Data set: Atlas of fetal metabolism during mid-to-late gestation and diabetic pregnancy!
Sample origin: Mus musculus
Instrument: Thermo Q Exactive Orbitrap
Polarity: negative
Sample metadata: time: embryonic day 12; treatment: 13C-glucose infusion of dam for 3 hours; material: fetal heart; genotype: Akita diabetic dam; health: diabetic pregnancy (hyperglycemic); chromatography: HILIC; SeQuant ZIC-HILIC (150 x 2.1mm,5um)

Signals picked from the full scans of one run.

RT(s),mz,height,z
469,444.1708,1.9e5,1
469,264.1082,1.8e5,-
469,471.1034,1.6e5,-
469,661.1020,1.6e5,-
469,431.0898,1.2e5,-
469,221.0760,1.2e5,1
469,196.0274,1.2e5,-
469,399.0938,1.1e5,-
469,414.0842,1.0e5,-
469,536.0876,1.0e5,-
469,272.1076,7.9e4,-
469,172.9566,3.7e4,-
469,111.0185,2.9e4,-
469,434.1224,2.1e4,-
472,433.0552,1.6e5,-
472,377.0007,1.1e5,-
472,203.0550,8.6e4,-
472,439.0756,5.7e4,-
472,183.0288,4.9e4,-
472,285.9930,4.7e4,-
472,285.9298,4.2e4,-
472,387.0769,3.5e4,-
472,341.0714,3.1e4,-
475,130.9994,2.2e5,-
475,308.0412,1.1e5,-
475,576.1368,1.0e5,1
475,293.0417,9.7e4,-
475,299.1182,8.6e4,-
475,628.1746,7.6e4,-
475,271.0598,7.4e4,-
475,182.9710,7.2e4,-
475,595.1077,6.7e4,-
475,217.0820,6.6e4,-
475,482.1170,6.3e4,-
475,497.1467,5.8e4,-
475,339.0616,4.9e4,-
475,586.1853,4.6e4,-
475,314.0615,4.4e4,-
475,596.1137,4.4e4,-
475,326.1082,4.1e4,-
